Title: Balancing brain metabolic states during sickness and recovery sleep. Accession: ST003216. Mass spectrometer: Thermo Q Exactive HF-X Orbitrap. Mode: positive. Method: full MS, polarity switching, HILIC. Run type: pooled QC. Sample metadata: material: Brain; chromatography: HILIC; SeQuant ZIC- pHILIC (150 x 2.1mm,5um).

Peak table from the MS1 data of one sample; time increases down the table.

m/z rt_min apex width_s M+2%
124.097 0.08 1.4e6 6 -
212.090 0.19 2.7e5 15 -
85.076 0.21 1.0e6 5 -
103.087 0.21 3.3e5 10 -
118.086 0.25 4.0e6 10 -
98.071 0.25 1.3e6 6 -
113.071 0.25 6.9e5 7 -
125.082 0.25 4.4e5 6 -
140.082 0.25 4.3e5 10 -
73.076 0.25 3.6e5 6 -
84.056 0.27 4.2e5 10 -
239.139 0.29 4.7e6 29 -
114.066 0.29 4.2e6 6 -
114.066 0.42 4.4e6 46 -
85.076 0.46 1.6e6 5 -
98.071 0.46 9.2e5 6 -
112.087 0.46 5.9e5 13 -
110.071 0.46 5.1e5 8 -
103.087 0.46 4.7e5 5 -
126.103 0.46 4.3e5 7 -
97.076 0.46 2.6e5 11 -
118.086 0.48 4.0e6 21 -
123.066 0.57 3.9e5 8 -
137.082 0.57 3.1e5 14 -
212.070 0.59 2.5e5 24 -
85.076 0.67 1.3e6 8 -
103.087 0.67 4.4e5 7 -
124.097 0.69 1.4e6 5 -
110.071 0.73 6.2e5 7 -
122.071 0.73 4.1e5 10 -
154.990 0.78 4.3e5 14 -
194.084 0.86 4.6e6 14 -
212.101 0.88 3.0e5 57 -
212.090 0.92 3.3e5 28 -
212.099 0.97 5.0e5 8 -
212.102 0.97 2.6e5 10 -
139.050 1.01 5.4e5 5 -
115.087 1.01 5.3e5 6 -
73.076 1.01 3.7e5 17 -
85.076 1.07 8.1e5 6 -
103.087 1.07 3.2e5 7 -
190.107 1.11 1.8e6 34 -
132.102 1.11 1.5e6 23 -
124.097 1.11 1.0e6 8 -
114.066 1.16 3.6e6 16 -
85.076 1.18 1.6e6 7 -
212.089 1.18 3.5e5 49 -
194.084 1.20 5.2e6 17 -
239.139 1.20 4.8e6 18 -
385.273 1.22 5.2e6 9 3
475.297 1.22 1.8e6 9 -
577.518 1.22 1.2e6 9 -
419.234 1.22 3.3e5 8 -
491.291 1.22 3.2e5 8 -
440.267 1.22 2.8e5 7 -
867.516 1.22 2.6e5 8 -
884.543 1.24 1.4e6 9 20
492.323 1.24 8.1e5 9 -
263.008 1.24 4.2e5 8 -
82.989 1.24 3.1e5 7 -
766.558 1.24 2.8e5 8 -
627.534 1.26 2.8e6 9 9
515.289 1.26 2.3e6 8 -
599.503 1.26 1.6e6 9 -
788.543 1.26 1.6e6 8 -
625.518 1.26 1.4e6 10 -
551.334 1.26 1.2e6 9 -
880.511 1.26 8.9e5 8 -
812.543 1.26 8.7e5 7 18
98.071 1.26 8.5e5 4 -
834.527 1.26 8.1e5 8 -
112.087 1.26 7.2e5 4 -
434.780 1.26 6.1e5 8 -
902.575 1.26 5.2e5 7 -
350.206 1.26 4.9e5 7 -
352.297 1.26 4.6e5 8 -
384.581 1.26 4.1e5 6 -
652.538 1.26 4.1e5 8 -
840.574 1.26 3.5e5 4 -
122.071 1.26 3.5e5 3 -
92.948 1.26 3.3e5 4 -
603.534 1.26 3.1e5 10 -
859.531 1.26 2.6e5 4 -
904.590 1.28 9.1e5 7 -
790.559 1.28 8.6e5 7 -
469.328 1.28 5.8e5 8 -
762.527 1.28 4.2e5 7 -
322.274 1.28 3.9e5 4 -
887.564 1.28 3.7e5 6 -
346.274 1.28 3.7e5 6 -
876.559 1.28 3.5e5 6 -
557.287 1.28 3.4e5 4 -
339.289 1.30 1.6e6 16 -
293.191 1.30 1.4e6 7 -
504.308 1.30 8.4e5 8 -
532.339 1.30 7.5e5 8 -
530.323 1.30 6.7e5 8 52
281.247 1.30 5.2e5 6 -
290.189 1.30 4.3e5 7 -
316.284 1.30 4.1e5 4 -
554.307 1.30 4.0e5 8 -
644.392 1.30 3.4e5 7 -
511.303 1.30 2.9e5 6 -
810.527 1.30 2.9e5 7 -
466.175 1.30 2.8e5 6 -
347.170 1.30 2.8e5 4 -
548.334 1.31 1.8e6 9 -
520.303 1.31 9.5e5 8 -
299.258 1.31 9.3e5 6 -
562.350 1.31 8.9e5 7 -
295.190 1.31 7.5e5 4 -
297.242 1.31 5.9e5 6 -
449.148 1.31 4.7e5 7 -
253.216 1.31 3.4e5 3 -
107.049 1.33 1.7e6 7 -
299.161 1.33 6.3e5 4 -
546.355 1.33 4.4e5 6 -
776.559 1.35 4.6e6 7 20
774.543 1.35 4.5e6 6 -
750.544 1.35 4.0e6 7 -
766.538 1.35 3.6e6 6 -
752.559 1.35 3.4e6 4 -
790.537 1.35 2.9e6 6 -
724.527 1.35 2.8e6 6 -
728.558 1.35 2.3e6 8 -
740.522 1.35 1.9e6 8 -
680.479 1.35 1.7e6 8 -
744.553 1.35 1.7e6 7 -
718.537 1.35 1.3e6 6 -
702.542 1.35 1.1e6 4 -
416.227 1.35 7.4e5 8 -
663.453 1.37 5.1e6 9 -
924.269 1.37 4.4e6 9 78
79.495 1.37 3.8e6 6 -
178.615 1.37 2.8e6 8 -
259.169 1.37 2.6e6 11 -
79.496 1.37 2.5e6 6 -
178.617 1.37 2.3e6 7 -
78.022 1.37 2.3e6 7 -
621.310 1.37 2.3e6 10 -
78.023 1.37 1.6e6 7 -
455.181 1.37 1.5e6 9 -
712.452 1.37 1.5e6 8 -
638.336 1.37 1.4e6 7 -
657.374 1.37 1.3e6 8 -
684.202 1.37 1.2e6 6 -
178.868 1.37 1.1e6 6 -
178.866 1.37 1.1e6 9 -
762.180 1.37 1.1e6 6 -
86.246 1.37 1.0e6 6 -
286.009 1.37 9.4e5 12 -
69.909 1.37 9.3e5 7 -
568.191 1.37 8.9e5 6 -
78.133 1.37 7.7e5 4 -
175.553 1.37 6.8e5 6 -
642.210 1.37 6.6e5 4 -
503.107 1.39 5.2e6 9 34
285.009 1.39 4.7e6 9 -
308.025 1.39 4.3e6 9 -
537.149 1.39 3.8e6 11 25
391.284 1.39 3.7e6 12 -
359.028 1.39 3.6e6 9 23
610.184 1.39 3.3e6 8 25
107.049 1.39 3.2e6 11 -
69.798 1.39 3.1e6 8 -
363.191 1.39 3.0e6 8 -
531.274 1.39 2.9e6 8 -
282.050 1.39 2.4e6 16 -
69.799 1.39 2.2e6 7 -
249.058 1.39 2.2e6 9 -
593.157 1.39 1.8e6 12 -
667.175 1.39 1.7e6 8 -
651.144 1.39 1.4e6 9 -
157.047 1.39 1.2e6 7 -
266.999 1.39 1.1e6 8 -
597.556 1.39 1.1e6 9 -
384.772 1.39 9.4e5 11 -
157.049 1.39 8.5e5 8 -
138.542 1.39 8.4e5 6 -
339.038 1.39 7.8e5 6 -
88.767 1.39 7.3e5 8 -
138.544 1.39 7.1e5 7 -
489.055 1.39 5.8e5 6 -
300.061 1.41 5.5e6 12 -
323.076 1.41 5.2e6 12 -
250.038 1.41 5.0e6 9 -
373.080 1.41 4.4e6 9 22
226.042 1.41 4.3e6 12 -
283.030 1.41 3.1e6 11 -
382.044 1.41 3.0e6 8 -
227.040 1.41 2.8e6 9 -
577.126 1.41 2.7e6 8 -
207.032 1.41 2.4e6 10 -
490.401 1.41 2.3e6 13 -
742.635 1.41 2.2e6 27 -
268.978 1.41 2.2e6 11 -
375.094 1.41 2.0e6 10 -
415.036 1.41 2.0e6 8 -
92.774 1.41 1.9e6 11 -
73.046 1.41 1.6e6 10 -
